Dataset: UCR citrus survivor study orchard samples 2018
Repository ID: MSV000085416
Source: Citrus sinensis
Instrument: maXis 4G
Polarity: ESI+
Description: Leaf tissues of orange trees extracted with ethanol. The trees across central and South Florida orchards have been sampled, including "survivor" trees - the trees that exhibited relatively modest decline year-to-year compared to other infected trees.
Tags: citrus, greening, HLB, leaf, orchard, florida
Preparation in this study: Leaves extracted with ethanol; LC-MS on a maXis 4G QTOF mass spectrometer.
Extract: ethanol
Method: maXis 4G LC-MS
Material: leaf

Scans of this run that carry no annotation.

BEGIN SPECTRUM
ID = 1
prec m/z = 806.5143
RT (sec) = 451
|| m/z || I(rel) % ||
|| 95.081 || 2 ||
|| 124.120 || 2 ||
|| 206.985 || 2 ||
|| 231.095 || 2 ||
|| 251.074 || 2 ||
|| 253.056 || 2 ||
|| 323.959 || 2 ||
|| 326.187 || 3 ||
|| 387.303 || 2 ||
|| 406.281 || 2 ||
|| 409.226 || 2 ||
|| 418.184 || 2 ||
|| 431.262 || 2 ||
|| 436.204 || 2 ||
|| 481.322 || 3 ||
|| 483.258 || 2 ||
|| 493.134 || 2 ||
|| 504.120 || 2 ||
|| 518.364 || 3 ||
|| 530.175 || 3 ||
|| 536.345 || 2 ||
|| 551.338 || 2 ||
|| 552.352 || 3 ||
|| 553.342 || 2 ||
|| 563.381 || 2 ||
|| 579.351 || 2 ||
|| 608.337 || 2 ||
|| 633.566 || 2 ||
|| 644.401 || 2 ||
|| 665.433 || 4 ||
|| 666.436 || 2 ||
|| 692.453 || 3 ||
|| 778.528 || 3 ||
|| 779.522 || 4 ||
|| 804.027 || 2 ||
|| 806.516 || 100 ||
END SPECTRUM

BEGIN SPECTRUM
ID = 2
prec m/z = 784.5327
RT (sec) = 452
|| m/z || I(rel) % ||
|| 120.082 || 22 ||
|| 121.082 || 12 ||
|| 154.158 || 18 ||
|| 157.094 || 8 ||
|| 157.134 || 18 ||
|| 185.128 || 16 ||
|| 199.182 || 9 ||
|| 227.175 || 22 ||
|| 229.087 || 8 ||
|| 233.163 || 16 ||
|| 248.120 || 8 ||
|| 253.193 || 23 ||
|| 261.159 || 22 ||
|| 281.077 || 11 ||
|| 295.234 || 20 ||
|| 298.216 || 10 ||
|| 301.223 || 8 ||
|| 321.024 || 8 ||
|| 332.198 || 13 ||
|| 366.277 || 16 ||
|| 374.237 || 13 ||
|| 384.284 || 9 ||
|| 408.328 || 9 ||
|| 411.306 || 13 ||
|| 442.301 || 16 ||
|| 445.282 || 17 ||
|| 455.154 || 15 ||
|| 459.336 || 13 ||
|| 473.280 || 9 ||
|| 479.356 || 14 ||
|| 555.388 || 11 ||
|| 573.552 || 8 ||
|| 672.459 || 11 ||
|| 738.119 || 8 ||
|| 756.530 || 12 ||
|| 784.537 || 100 ||
END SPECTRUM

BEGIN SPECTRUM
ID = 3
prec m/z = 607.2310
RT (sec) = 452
|| m/z || I(rel) % ||
|| 135.079 || 4 ||
|| 221.003 || 6 ||
|| 229.078 || 7 ||
|| 230.091 || 5 ||
|| 233.040 || 4 ||
|| 243.171 || 7 ||
|| 260.101 || 4 ||
|| 272.080 || 6 ||
|| 285.069 || 5 ||
|| 285.125 || 4 ||
|| 311.155 || 5 ||
|| 313.999 || 6 ||
|| 324.123 || 4 ||
|| 340.169 || 7 ||
|| 345.131 || 7 ||
|| 345.245 || 14 ||
|| 346.248 || 21 ||
|| 347.244 || 9 ||
|| 349.141 || 100 ||
|| 350.146 || 18 ||
|| 351.149 || 13 ||
|| 359.716 || 4 ||
|| 361.123 || 4 ||
|| 368.152 || 5 ||
|| 372.116 || 5 ||
|| 375.109 || 6 ||
|| 406.092 || 5 ||
|| 413.236 || 5 ||
|| 491.553 || 4 ||
|| 521.614 || 4 ||
|| 558.997 || 5 ||
|| 559.342 || 5 ||
|| 586.546 || 5 ||
|| 604.386 || 5 ||
|| 605.268 || 5 ||
|| 605.301 || 9 ||
END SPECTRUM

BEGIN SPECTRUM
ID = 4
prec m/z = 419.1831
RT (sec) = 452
|| m/z || I(rel) % ||
|| 90.982 || 5 ||
|| 121.103 || 5 ||
|| 131.071 || 5 ||
|| 141.026 || 5 ||
|| 149.132 || 6 ||
|| 164.114 || 5 ||
|| 173.101 || 7 ||
|| 201.124 || 6 ||
|| 213.056 || 6 ||
|| 220.066 || 5 ||
|| 228.108 || 9 ||
|| 229.088 || 21 ||
|| 238.139 || 6 ||
|| 239.986 || 8 ||
|| 255.143 || 7 ||
|| 257.066 || 12 ||
|| 272.130 || 5 ||
|| 277.037 || 5 ||
|| 279.053 || 6 ||
|| 282.069 || 6 ||
|| 285.108 || 7 ||
|| 303.095 || 7 ||
|| 305.131 || 5 ||
|| 307.062 || 6 ||
|| 311.136 || 5 ||
|| 313.045 || 7 ||
|| 347.139 || 6 ||
|| 349.144 || 5 ||
|| 361.716 || 8 ||
|| 369.084 || 5 ||
|| 386.113 || 5 ||
|| 389.084 || 8 ||
|| 404.125 || 6 ||
|| 416.673 || 8 ||
|| 417.297 || 5 ||
|| 419.182 || 100 ||
END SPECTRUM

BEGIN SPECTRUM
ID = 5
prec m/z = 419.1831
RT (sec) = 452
|| m/z || I(rel) % ||
|| 130.072 || 3 ||
|| 131.006 || 3 ||
|| 137.099 || 3 ||
|| 153.016 || 5 ||
|| 159.072 || 3 ||
|| 165.086 || 4 ||
|| 179.093 || 4 ||
|| 185.042 || 3 ||
|| 190.082 || 3 ||
|| 192.959 || 4 ||
|| 195.020 || 4 ||
|| 195.069 || 4 ||
|| 205.047 || 4 ||
|| 229.081 || 7 ||
|| 245.065 || 3 ||
|| 255.143 || 8 ||
|| 261.021 || 3 ||
|| 263.071 || 5 ||
|| 266.068 || 3 ||
|| 269.195 || 3 ||
|| 273.106 || 5 ||
|| 286.011 || 4 ||
|| 291.119 || 3 ||
|| 295.198 || 3 ||
|| 303.234 || 3 ||
|| 320.190 || 4 ||
|| 324.066 || 4 ||
|| 346.278 || 4 ||
|| 347.054 || 3 ||
|| 355.287 || 4 ||
|| 361.103 || 3 ||
|| 389.080 || 5 ||
|| 390.100 || 5 ||
|| 396.141 || 3 ||
|| 417.332 || 3 ||
|| 419.185 || 100 ||
END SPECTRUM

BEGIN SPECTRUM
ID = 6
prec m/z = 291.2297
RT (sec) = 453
|| m/z || I(rel) % ||
|| 129.125 || 4 ||
|| 149.010 || 5 ||
|| 155.974 || 6 ||
|| 180.149 || 4 ||
|| 211.137 || 4 ||
|| 212.072 || 5 ||
|| 229.088 || 5 ||
|| 230.090 || 4 ||
|| 238.128 || 5 ||
|| 241.035 || 5 ||
|| 250.959 || 4 ||
|| 251.069 || 100 ||
|| 251.193 || 4 ||
|| 252.069 || 9 ||
|| 267.075 || 6 ||
|| 268.051 || 4 ||
|| 269.083 || 14 ||
|| 272.152 || 7 ||
|| 275.072 || 4 ||
|| 276.073 || 4 ||
|| 278.085 || 6 ||
|| 282.044 || 5 ||
|| 287.061 || 6 ||
|| 291.227 || 71 ||
END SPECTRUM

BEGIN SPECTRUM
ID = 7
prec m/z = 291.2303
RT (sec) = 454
|| m/z || I(rel) % ||
|| 143.056 || 4 ||
|| 186.056 || 4 ||
|| 229.089 || 4 ||
|| 231.083 || 4 ||
|| 235.142 || 5 ||
|| 236.060 || 9 ||
|| 247.178 || 5 ||
|| 251.069 || 100 ||
|| 252.075 || 16 ||
|| 269.076 || 13 ||
|| 271.171 || 5 ||
|| 272.083 || 7 ||
|| 275.074 || 8 ||
|| 276.076 || 8 ||
|| 277.090 || 5 ||
|| 288.082 || 7 ||
|| 291.229 || 55 ||
END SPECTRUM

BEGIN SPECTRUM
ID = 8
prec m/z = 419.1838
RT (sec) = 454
|| m/z || I(rel) % ||
|| 90.981 || 26 ||
|| 96.080 || 22 ||
|| 115.076 || 22 ||
|| 119.045 || 25 ||
|| 119.087 || 32 ||
|| 121.103 || 27 ||
|| 133.065 || 24 ||
|| 145.117 || 22 ||
|| 159.030 || 32 ||
|| 185.130 || 26 ||
|| 207.050 || 32 ||
|| 209.073 || 26 ||
|| 217.156 || 22 ||
|| 221.031 || 23 ||
|| 241.068 || 22 ||
|| 241.079 || 26 ||
|| 266.052 || 27 ||
|| 297.036 || 24 ||
|| 297.244 || 39 ||
|| 298.096 || 26 ||
|| 303.163 || 25 ||
|| 321.001 || 24 ||
|| 325.056 || 27 ||
|| 328.054 || 23 ||
|| 332.092 || 28 ||
|| 335.001 || 34 ||
|| 349.144 || 26 ||
|| 369.370 || 30 ||
|| 389.055 || 26 ||
|| 389.080 || 41 ||
|| 390.086 || 56 ||
|| 416.312 || 33 ||
|| 417.213 || 30 ||
|| 417.254 || 25 ||
|| 417.318 || 24 ||
|| 419.189 || 100 ||
END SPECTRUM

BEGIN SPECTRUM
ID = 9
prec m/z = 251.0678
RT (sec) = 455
|| m/z || I(rel) % ||
|| 121.087 || 8 ||
|| 123.077 || 3 ||
|| 124.085 || 8 ||
|| 137.045 || 8 ||
|| 153.055 || 13 ||
|| 154.944 || 10 ||
|| 164.086 || 7 ||
|| 164.949 || 5 ||
|| 172.957 || 6 ||
|| 188.156 || 3 ||
|| 190.964 || 10 ||
|| 192.960 || 6 ||
|| 194.062 || 8 ||
|| 195.066 || 9 ||
|| 202.070 || 13 ||
|| 202.179 || 3 ||
|| 207.202 || 7 ||
|| 210.060 || 10 ||
|| 210.964 || 7 ||
|| 211.075 || 6 ||
|| 223.149 || 6 ||
|| 230.135 || 10 ||
|| 232.143 || 10 ||
|| 235.208 || 6 ||
|| 251.067 || 100 ||
END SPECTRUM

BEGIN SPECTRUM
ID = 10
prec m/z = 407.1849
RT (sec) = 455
|| m/z || I(rel) % ||
|| 137.095 || 11 ||
|| 153.018 || 32 ||
|| 166.901 || 15 ||
|| 166.975 || 10 ||
|| 179.033 || 12 ||
|| 181.081 || 9 ||
|| 183.046 || 21 ||
|| 185.059 || 19 ||
|| 209.076 || 11 ||
|| 223.071 || 11 ||
|| 223.102 || 10 ||
|| 243.055 || 11 ||
|| 259.084 || 11 ||
|| 260.160 || 11 ||
|| 269.120 || 10 ||
|| 272.066 || 13 ||
|| 273.084 || 13 ||
|| 284.986 || 12 ||
|| 289.039 || 9 ||
|| 297.089 || 9 ||
|| 305.694 || 13 ||
|| 309.148 || 16 ||
|| 314.321 || 11 ||
|| 320.071 || 12 ||
|| 333.117 || 21 ||
|| 335.114 || 10 ||
|| 349.109 || 12 ||
|| 351.125 || 46 ||
|| 353.123 || 9 ||
|| 368.040 || 14 ||
|| 386.204 || 10 ||
|| 389.132 || 9 ||
|| 401.163 || 10 ||
|| 405.121 || 25 ||
|| 405.260 || 19 ||
|| 407.182 || 100 ||
END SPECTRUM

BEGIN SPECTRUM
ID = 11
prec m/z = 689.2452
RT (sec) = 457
|| m/z || I(rel) % ||
|| 335.262 || 10 ||
|| 413.151 || 5 ||
|| 428.181 || 12 ||
|| 455.166 || 23 ||
|| 456.172 || 8 ||
|| 457.175 || 5 ||
|| 468.141 || 5 ||
|| 483.166 || 27 ||
|| 484.167 || 6 ||
|| 485.171 || 8 ||
|| 487.151 || 6 ||
|| 499.160 || 10 ||
|| 499.197 || 6 ||
|| 523.159 || 6 ||
|| 527.159 || 16 ||
|| 528.163 || 8 ||
|| 529.162 || 9 ||
|| 530.163 || 7 ||
|| 538.207 || 6 ||
|| 539.191 || 21 ||
|| 540.194 || 6 ||
|| 543.173 || 6 ||
|| 555.185 || 9 ||
|| 557.206 || 12 ||
|| 602.237 || 20 ||
|| 603.237 || 14 ||
|| 604.247 || 7 ||
|| 605.251 || 5 ||
|| 615.211 || 34 ||
|| 616.213 || 17 ||
|| 617.258 || 6 ||
|| 643.208 || 100 ||
|| 644.207 || 53 ||
|| 645.206 || 23 ||
|| 646.195 || 7 ||
|| 661.249 || 6 ||
END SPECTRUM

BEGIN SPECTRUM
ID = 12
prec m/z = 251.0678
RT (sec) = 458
|| m/z || I(rel) % ||
|| 105.075 || 5 ||
|| 172.952 || 7 ||
|| 182.971 || 8 ||
|| 190.963 || 6 ||
|| 193.040 || 4 ||
|| 193.996 || 9 ||
|| 195.029 || 6 ||
|| 195.062 || 5 ||
|| 197.049 || 5 ||
|| 200.976 || 5 ||
|| 201.170 || 7 ||
|| 209.062 || 3 ||
|| 210.959 || 3 ||
|| 215.091 || 9 ||
|| 218.993 || 10 ||
|| 228.982 || 7 ||
|| 229.100 || 8 ||
|| 238.118 || 5 ||
|| 243.959 || 6 ||
|| 248.092 || 9 ||
|| 251.070 || 100 ||
END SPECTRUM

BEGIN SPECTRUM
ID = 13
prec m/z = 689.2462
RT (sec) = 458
|| m/z || I(rel) % ||
|| 361.231 || 7 ||
|| 428.183 || 8 ||
|| 441.182 || 6 ||
|| 442.163 || 10 ||
|| 455.170 || 13 ||
|| 456.174 || 7 ||
|| 465.151 || 6 ||
|| 467.134 || 7 ||
|| 469.156 || 6 ||
|| 483.165 || 20 ||
|| 485.170 || 7 ||
|| 500.165 || 7 ||
|| 511.158 || 7 ||
|| 523.165 || 7 ||
|| 527.153 || 12 ||
|| 527.185 || 10 ||
|| 528.153 || 7 ||
|| 529.159 || 9 ||
|| 529.212 || 7 ||
|| 537.196 || 10 ||
|| 539.191 || 22 ||
|| 540.194 || 13 ||
|| 542.183 || 8 ||
|| 557.199 || 15 ||
|| 570.183 || 8 ||
|| 571.163 || 7 ||
|| 602.239 || 29 ||
|| 603.250 || 14 ||
|| 604.240 || 6 ||
|| 615.210 || 44 ||
|| 616.213 || 15 ||
|| 617.208 || 8 ||
|| 643.204 || 100 ||
|| 644.210 || 50 ||
|| 645.206 || 25 ||
|| 689.245 || 24 ||
END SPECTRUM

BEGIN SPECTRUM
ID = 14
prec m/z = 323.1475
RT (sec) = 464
|| m/z || I(rel) % ||
|| 93.068 || 5 ||
|| 121.025 || 4 ||
|| 131.087 || 6 ||
|| 138.137 || 6 ||
|| 145.105 || 7 ||
|| 165.095 || 5 ||
|| 166.979 || 4 ||
|| 177.055 || 5 ||
|| 182.069 || 8 ||
|| 185.057 || 4 ||
|| 197.093 || 5 ||
|| 210.069 || 6 ||
|| 213.055 || 9 ||
|| 219.059 || 6 ||
|| 225.089 || 7 ||
|| 226.066 || 4 ||
|| 239.070 || 15 ||
|| 241.049 || 9 ||
|| 254.061 || 5 ||
|| 255.067 || 7 ||
|| 256.071 || 4 ||
|| 258.068 || 6 ||
|| 263.115 || 6 ||
|| 271.098 || 5 ||
|| 272.003 || 5 ||
|| 281.081 || 65 ||
|| 282.129 || 7 ||
|| 283.081 || 6 ||
|| 285.109 || 15 ||
|| 289.085 || 8 ||
|| 290.086 || 6 ||
|| 297.108 || 11 ||
|| 298.045 || 5 ||
|| 299.099 || 4 ||
|| 311.105 || 6 ||
|| 323.147 || 100 ||
END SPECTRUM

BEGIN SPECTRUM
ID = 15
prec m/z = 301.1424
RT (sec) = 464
|| m/z || I(rel) % ||
|| 93.068 || 10 ||
|| 107.090 || 14 ||
|| 111.120 || 10 ||
|| 131.049 || 12 ||
|| 135.081 || 39 ||
|| 149.062 || 17 ||
|| 149.094 || 13 ||
|| 163.078 || 18 ||
|| 165.075 || 11 ||
|| 167.110 || 14 ||
|| 168.039 || 16 ||
|| 175.038 || 54 ||
|| 178.088 || 12 ||
|| 181.118 || 16 ||
|| 184.069 || 11 ||
|| 202.056 || 17 ||
|| 231.099 || 32 ||
|| 241.142 || 22 ||
|| 242.078 || 10 ||
|| 242.146 || 24 ||
|| 244.057 || 28 ||
|| 248.042 || 11 ||
|| 250.979 || 17 ||
|| 258.270 || 12 ||
|| 262.073 || 12 ||
|| 271.082 || 51 ||
|| 272.087 || 13 ||
|| 273.071 || 10 ||
|| 280.082 || 17 ||
|| 281.086 || 19 ||
|| 288.060 || 11 ||
|| 289.079 || 17 ||
|| 290.082 || 59 ||
|| 299.164 || 13 ||
|| 299.226 || 11 ||
|| 301.141 || 100 ||
END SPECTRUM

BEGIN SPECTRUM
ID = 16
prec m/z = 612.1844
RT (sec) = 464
|| m/z || I(rel) % ||
|| 139.118 || 10 ||
|| 167.086 || 10 ||
|| 217.055 || 9 ||
|| 252.126 || 9 ||
|| 262.075 || 11 ||
|| 269.943 || 11 ||
|| 271.080 || 12 ||
|| 274.159 || 11 ||
|| 282.085 || 10 ||
|| 293.070 || 11 ||
|| 301.129 || 10 ||
|| 319.061 || 9 ||
|| 327.056 || 22 ||
|| 331.050 || 10 ||
|| 342.111 || 12 ||
|| 344.025 || 9 ||
|| 353.274 || 12 ||
|| 357.151 || 9 ||
|| 373.203 || 10 ||
|| 376.098 || 10 ||
|| 385.273 || 11 ||
|| 395.066 || 11 ||
|| 447.218 || 9 ||
|| 450.659 || 9 ||
|| 458.296 || 10 ||
|| 463.132 || 12 ||
|| 475.215 || 10 ||
|| 477.651 || 10 ||
|| 480.160 || 10 ||
|| 509.146 || 10 ||
|| 551.246 || 10 ||
|| 562.636 || 10 ||
|| 609.234 || 17 ||
|| 610.206 || 12 ||
|| 610.257 || 22 ||
|| 612.185 || 100 ||
END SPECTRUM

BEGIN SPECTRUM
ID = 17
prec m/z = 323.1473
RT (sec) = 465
|| m/z || I(rel) % ||
|| 145.097 || 3 ||
|| 155.086 || 5 ||
|| 159.010 || 5 ||
|| 168.052 || 5 ||
|| 180.077 || 3 ||
|| 183.080 || 3 ||
|| 190.064 || 3 ||
|| 201.021 || 3 ||
|| 203.032 || 3 ||
|| 205.045 || 3 ||
|| 210.064 || 6 ||
|| 225.088 || 3 ||
|| 239.070 || 10 ||
|| 240.066 || 3 ||
|| 241.049 || 5 ||
|| 241.080 || 5 ||
|| 255.065 || 13 ||
|| 259.099 || 8 ||
|| 262.075 || 3 ||
|| 269.110 || 3 ||
|| 271.079 || 8 ||
|| 279.091 || 3 ||
|| 281.081 || 43 ||
|| 281.273 || 3 ||
|| 282.081 || 7 ||
|| 283.157 || 3 ||
|| 285.116 || 8 ||
|| 289.094 || 5 ||
|| 290.054 || 3 ||
|| 290.088 || 3 ||
|| 297.113 || 10 ||
|| 299.083 || 6 ||
|| 321.080 || 4 ||
|| 321.143 || 3 ||
|| 321.251 || 3 ||
|| 323.147 || 100 ||
END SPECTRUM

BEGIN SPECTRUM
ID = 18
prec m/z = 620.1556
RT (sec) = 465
|| m/z || I(rel) % ||
|| 247.167 || 11 ||
|| 259.089 || 15 ||
|| 262.072 || 24 ||
|| 265.042 || 10 ||
|| 271.080 || 23 ||
|| 279.159 || 9 ||
|| 280.082 || 16 ||
|| 283.077 || 12 ||
|| 335.072 || 10 ||
|| 350.669 || 12 ||
|| 358.110 || 9 ||
|| 361.191 || 32 ||
|| 365.034 || 9 ||
|| 385.111 || 11 ||
|| 386.100 || 11 ||
|| 415.101 || 9 ||
|| 419.167 || 9 ||
|| 440.079 || 20 ||
|| 444.106 || 9 ||
|| 468.074 || 9 ||
|| 472.104 || 92 ||
|| 473.100 || 16 ||
|| 486.687 || 12 ||
|| 495.296 || 9 ||
|| 500.095 || 14 ||
|| 501.093 || 12 ||
|| 507.216 || 13 ||
|| 527.207 || 9 ||
|| 530.191 || 12 ||
|| 575.158 || 11 ||
|| 576.189 || 20 ||
|| 592.154 || 30 ||
|| 593.170 || 10 ||
|| 605.245 || 15 ||
|| 617.211 || 9 ||
|| 620.151 || 100 ||
END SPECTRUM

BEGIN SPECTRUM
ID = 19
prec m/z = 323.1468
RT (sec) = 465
|| m/z || I(rel) % ||
|| 123.008 || 3 ||
|| 147.043 || 3 ||
|| 153.064 || 3 ||
|| 155.088 || 3 ||
|| 159.048 || 3 ||
|| 159.094 || 3 ||
|| 173.058 || 3 ||
|| 177.052 || 3 ||
|| 188.052 || 4 ||
|| 211.073 || 5 ||
|| 213.053 || 4 ||
|| 222.091 || 4 ||
|| 227.071 || 8 ||
|| 239.070 || 12 ||
|| 241.048 || 10 ||
|| 259.099 || 3 ||
|| 261.187 || 4 ||
|| 263.031 || 3 ||
|| 263.075 || 3 ||
|| 271.127 || 5 ||
|| 280.093 || 7 ||
|| 281.078 || 34 ||
|| 281.290 || 4 ||
|| 282.085 || 6 ||
|| 283.275 || 3 ||
|| 289.086 || 8 ||
|| 290.077 || 6 ||
|| 294.073 || 9 ||
|| 295.090 || 5 ||
|| 299.088 || 6 ||
|| 302.102 || 3 ||
|| 312.128 || 4 ||
|| 312.207 || 4 ||
|| 316.113 || 3 ||
|| 321.118 || 4 ||
|| 323.147 || 100 ||
END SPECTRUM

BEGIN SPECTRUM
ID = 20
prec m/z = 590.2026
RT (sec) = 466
|| m/z || I(rel) % ||
|| 165.071 || 6 ||
|| 195.053 || 5 ||
|| 214.054 || 5 ||
|| 241.076 || 7 ||
|| 243.173 || 15 ||
|| 246.061 || 7 ||
|| 259.093 || 5 ||
|| 264.068 || 5 ||
|| 265.077 || 7 ||
|| 267.054 || 12 ||
|| 268.056 || 19 ||
|| 272.069 || 5 ||
|| 279.087 || 5 ||
|| 280.063 || 5 ||
|| 281.062 || 7 ||
|| 282.076 || 6 ||
|| 292.063 || 8 ||
|| 294.080 || 6 ||
|| 306.115 || 7 ||
|| 308.091 || 12 ||
|| 309.096 || 10 ||
|| 310.067 || 6 ||
|| 310.116 || 8 ||
|| 322.064 || 5 ||
|| 322.103 || 5 ||
|| 323.110 || 8 ||
|| 324.126 || 15 ||
|| 329.243 || 10 ||
|| 333.198 || 7 ||
|| 338.099 || 9 ||
|| 345.241 || 18 ||
|| 349.136 || 26 ||
|| 458.209 || 5 ||
|| 560.142 || 6 ||
|| 561.155 || 5 ||
|| 590.209 || 100 ||
END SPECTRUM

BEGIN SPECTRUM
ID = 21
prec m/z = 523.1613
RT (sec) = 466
|| m/z || I(rel) % ||
|| 157.023 || 16 ||
|| 157.085 || 12 ||
|| 187.035 || 24 ||
|| 197.181 || 15 ||
|| 201.008 || 20 ||
|| 202.165 || 12 ||
|| 203.187 || 22 ||
|| 243.061 || 11 ||
|| 245.110 || 18 ||
|| 253.018 || 12 ||
|| 264.079 || 12 ||
|| 265.088 || 100 ||
|| 266.084 || 12 ||
|| 267.107 || 48 ||
|| 269.175 || 15 ||
|| 278.992 || 18 ||
|| 281.077 || 44 ||
|| 282.064 || 13 ||
|| 283.096 || 11 ||
|| 285.046 || 14 ||
|| 293.215 || 17 ||
|| 309.099 || 14 ||
|| 311.072 || 12 ||
|| 329.186 || 15 ||
|| 369.096 || 12 ||
|| 388.184 || 15 ||
|| 398.237 || 15 ||
|| 400.118 || 16 ||
|| 402.659 || 15 ||
|| 411.129 || 13 ||
|| 414.981 || 14 ||
|| 425.078 || 14 ||
|| 464.275 || 12 ||
|| 519.756 || 12 ||
|| 520.251 || 15 ||
|| 521.270 || 12 ||
END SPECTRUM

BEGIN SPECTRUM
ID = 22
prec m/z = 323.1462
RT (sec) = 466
|| m/z || I(rel) % ||
|| 95.082 || 2 ||
|| 99.081 || 2 ||
|| 110.066 || 2 ||
|| 163.037 || 2 ||
|| 165.074 || 2 ||
|| 168.043 || 2 ||
|| 175.028 || 2 ||
|| 203.034 || 3 ||
|| 213.050 || 2 ||
|| 217.046 || 2 ||
|| 221.191 || 2 ||
|| 225.058 || 3 ||
|| 229.059 || 2 ||
|| 237.102 || 3 ||
|| 239.075 || 2 ||
|| 241.052 || 2 ||
|| 241.126 || 3 ||
|| 243.067 || 2 ||
|| 243.103 || 2 ||
|| 253.089 || 3 ||
|| 255.060 || 3 ||
|| 259.105 || 2 ||
|| 263.056 || 2 ||
|| 280.089 || 4 ||
|| 281.079 || 40 ||
|| 282.084 || 6 ||
|| 289.051 || 2 ||
|| 289.090 || 10 ||
|| 292.161 || 2 ||
|| 297.120 || 3 ||
|| 299.090 || 8 ||
|| 300.092 || 5 ||
|| 321.141 || 3 ||
|| 321.181 || 2 ||
|| 321.241 || 4 ||
|| 323.146 || 100 ||
END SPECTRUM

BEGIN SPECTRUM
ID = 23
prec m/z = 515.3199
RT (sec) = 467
|| m/z || I(rel) % ||
|| 112.989 || 6 ||
|| 143.047 || 6 ||
|| 156.894 || 7 ||
|| 163.152 || 7 ||
|| 176.064 || 6 ||
|| 201.043 || 5 ||
|| 211.103 || 5 ||
|| 213.059 || 15 ||
|| 227.120 || 5 ||
|| 228.081 || 6 ||
|| 245.120 || 6 ||
|| 254.082 || 6 ||
|| 254.937 || 6 ||
|| 255.130 || 13 ||
|| 259.097 || 39 ||
|| 260.104 || 10 ||
|| 265.247 || 5 ||
|| 267.100 || 7 ||
|| 303.032 || 5 ||
|| 314.098 || 7 ||
|| 325.014 || 5 ||
|| 330.027 || 5 ||
|| 335.189 || 12 ||
|| 339.192 || 6 ||
|| 361.066 || 5 ||
|| 361.128 || 7 ||
|| 375.152 || 7 ||
|| 391.068 || 7 ||
|| 411.016 || 6 ||
|| 436.681 || 5 ||
|| 444.357 || 6 ||
|| 448.871 || 5 ||
|| 454.099 || 6 ||
|| 479.346 || 6 ||
|| 512.358 || 9 ||
|| 515.320 || 100 ||
END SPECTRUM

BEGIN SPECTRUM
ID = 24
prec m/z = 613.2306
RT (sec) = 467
|| m/z || I(rel) % ||
|| 133.026 || 9 ||
|| 135.045 || 11 ||
|| 226.999 || 11 ||
|| 256.078 || 13 ||
|| 274.090 || 10 ||
|| 302.117 || 10 ||
|| 331.215 || 10 ||
|| 364.668 || 10 ||
|| 369.113 || 11 ||
|| 397.222 || 10 ||
|| 400.150 || 11 ||
|| 411.144 || 10 ||
|| 413.156 || 15 ||
|| 414.167 || 15 ||
|| 432.700 || 10 ||
|| 443.168 || 16 ||
|| 444.185 || 10 ||
|| 456.177 || 12 ||
|| 457.181 || 10 ||
|| 469.661 || 13 ||
|| 479.060 || 10 ||
|| 497.155 || 11 ||
|| 510.522 || 11 ||
|| 513.190 || 11 ||
|| 523.331 || 13 ||
|| 539.203 || 18 ||
|| 540.222 || 15 ||
|| 541.181 || 10 ||
|| 542.195 || 14 ||
|| 560.164 || 9 ||
|| 585.238 || 100 ||
|| 586.235 || 50 ||
|| 587.244 || 15 ||
|| 610.191 || 11 ||
|| 611.332 || 14 ||
|| 613.225 || 68 ||
END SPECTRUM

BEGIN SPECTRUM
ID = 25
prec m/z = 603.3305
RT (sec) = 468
|| m/z || I(rel) % ||
|| 81.029 || 14 ||
|| 113.058 || 11 ||
|| 121.025 || 8 ||
|| 123.081 || 7 ||
|| 125.058 || 21 ||
|| 126.057 || 10 ||
|| 163.152 || 7 ||
|| 167.086 || 7 ||
|| 173.066 || 10 ||
|| 188.814 || 9 ||
|| 195.016 || 7 ||
|| 213.093 || 7 ||
|| 243.175 || 57 ||
|| 249.117 || 7 ||
|| 270.982 || 11 ||
|| 338.074 || 9 ||
|| 345.160 || 10 ||
|| 345.241 || 83 ||
|| 346.217 || 11 ||
|| 346.253 || 24 ||
|| 349.142 || 100 ||
|| 360.160 || 7 ||
|| 369.022 || 7 ||
|| 372.112 || 10 ||
|| 386.105 || 8 ||
|| 416.116 || 7 ||
|| 427.698 || 8 ||
|| 457.154 || 7 ||
|| 482.094 || 8 ||
|| 484.252 || 11 ||
|| 487.303 || 7 ||
|| 560.355 || 7 ||
|| 570.789 || 7 ||
|| 581.103 || 7 ||
|| 601.238 || 7 ||
|| 601.439 || 8 ||
END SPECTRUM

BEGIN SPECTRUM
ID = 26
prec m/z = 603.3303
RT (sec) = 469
|| m/z || I(rel) % ||
|| 81.030 || 54 ||
|| 107.086 || 7 ||
|| 113.061 || 11 ||
|| 183.102 || 14 ||
|| 203.145 || 7 ||
|| 203.186 || 8 ||
|| 205.149 || 7 ||
|| 215.140 || 8 ||
|| 243.105 || 8 ||
|| 243.174 || 39 ||
|| 244.183 || 20 ||
|| 248.045 || 7 ||
|| 257.149 || 7 ||
|| 279.122 || 7 ||
|| 281.083 || 12 ||
|| 304.112 || 8 ||
|| 305.146 || 8 ||
|| 317.052 || 9 ||
|| 324.949 || 9 ||
|| 327.150 || 10 ||
|| 345.242 || 53 ||
|| 346.239 || 30 ||
|| 347.246 || 10 ||
|| 349.141 || 100 ||
|| 350.145 || 12 ||
|| 361.233 || 8 ||
|| 372.179 || 7 ||
|| 398.071 || 9 ||
|| 409.158 || 8 ||
|| 455.187 || 7 ||
|| 479.123 || 9 ||
|| 489.686 || 7 ||
|| 491.171 || 9 ||
|| 519.268 || 10 ||
|| 578.148 || 8 ||
|| 589.183 || 7 ||
END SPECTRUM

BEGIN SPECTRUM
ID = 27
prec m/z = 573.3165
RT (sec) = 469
|| m/z || I(rel) % ||
|| 81.030 || 20 ||
|| 113.058 || 12 ||
|| 125.058 || 12 ||
|| 126.059 || 8 ||
|| 157.018 || 12 ||
|| 165.054 || 12 ||
|| 173.096 || 9 ||
|| 183.098 || 14 ||
|| 203.178 || 9 ||
|| 226.120 || 8 ||
|| 243.171 || 50 ||
|| 251.069 || 8 ||
|| 267.088 || 9 ||
|| 313.282 || 9 ||
|| 327.287 || 9 ||
|| 331.230 || 10 ||
|| 345.161 || 8 ||
|| 345.242 || 100 ||
|| 346.243 || 33 ||
|| 349.145 || 87 ||
|| 350.069 || 10 ||
|| 350.137 || 12 ||
|| 361.072 || 8 ||
|| 379.076 || 9 ||
|| 379.214 || 12 ||
|| 381.288 || 8 ||
|| 430.075 || 10 ||
|| 435.836 || 8 ||
|| 441.354 || 10 ||
|| 463.662 || 10 ||
|| 497.105 || 12 ||
|| 513.120 || 9 ||
|| 522.609 || 9 ||
|| 537.755 || 9 ||
|| 544.226 || 8 ||
|| 571.255 || 11 ||
END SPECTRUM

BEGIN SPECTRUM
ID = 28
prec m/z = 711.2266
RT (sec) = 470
|| m/z || I(rel) % ||
|| 229.086 || 16 ||
|| 289.060 || 13 ||
|| 291.232 || 16 ||
|| 385.184 || 15 ||
|| 387.195 || 10 ||
|| 399.105 || 14 ||
|| 400.150 || 13 ||
|| 402.166 || 18 ||
|| 414.160 || 17 ||
|| 415.158 || 11 ||
|| 422.812 || 13 ||
|| 428.162 || 11 ||
|| 429.192 || 30 ||
|| 442.133 || 16 ||
|| 444.167 || 13 ||
|| 446.100 || 12 ||
|| 465.353 || 14 ||
|| 471.137 || 18 ||
|| 473.012 || 11 ||
|| 473.177 || 13 ||
|| 484.147 || 14 ||
|| 485.234 || 20 ||
|| 514.950 || 12 ||
|| 539.190 || 15 ||
|| 557.204 || 11 ||
|| 585.234 || 100 ||
|| 586.238 || 38 ||
|| 587.242 || 18 ||
|| 588.230 || 19 ||
|| 598.051 || 10 ||
|| 599.140 || 10 ||
|| 643.202 || 12 ||
|| 707.325 || 11 ||
|| 707.485 || 17 ||
|| 708.368 || 13 ||
|| 711.224 || 47 ||
END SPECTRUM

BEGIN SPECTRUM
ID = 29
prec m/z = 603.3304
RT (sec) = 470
|| m/z || I(rel) % ||
|| 81.031 || 19 ||
|| 82.035 || 4 ||
|| 125.057 || 9 ||
|| 183.099 || 7 ||
|| 243.177 || 8 ||
|| 280.131 || 6 ||
|| 281.078 || 13 ||
|| 345.241 || 100 ||
|| 346.246 || 33 ||
|| 349.143 || 35 ||
|| 459.135 || 5 ||
|| 483.691 || 5 ||
|| 571.281 || 4 ||
|| 600.416 || 10 ||
END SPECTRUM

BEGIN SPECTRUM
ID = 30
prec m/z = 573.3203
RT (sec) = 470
|| m/z || I(rel) % ||
|| 81.029 || 11 ||
|| 121.918 || 7 ||
|| 125.055 || 29 ||
|| 145.102 || 9 ||
|| 163.147 || 17 ||
|| 183.103 || 11 ||
|| 188.925 || 9 ||
|| 202.791 || 10 ||
|| 243.112 || 7 ||
|| 243.174 || 30 ||
|| 249.185 || 7 ||
|| 251.067 || 8 ||
|| 251.116 || 10 ||
|| 255.066 || 8 ||
|| 300.961 || 8 ||
|| 312.146 || 8 ||
|| 327.161 || 14 ||
|| 328.164 || 8 ||
|| 330.106 || 7 ||
|| 331.043 || 14 ||
|| 332.047 || 8 ||
|| 345.202 || 18 ||
|| 345.241 || 100 ||
|| 346.246 || 15 ||
|| 349.096 || 10 ||
|| 349.139 || 61 ||
|| 361.053 || 14 ||
|| 379.205 || 6 ||
|| 385.286 || 7 ||
|| 397.227 || 7 ||
|| 415.907 || 7 ||
|| 455.745 || 7 ||
|| 469.211 || 7 ||
|| 535.393 || 8 ||
|| 553.386 || 9 ||
|| 570.420 || 8 ||
END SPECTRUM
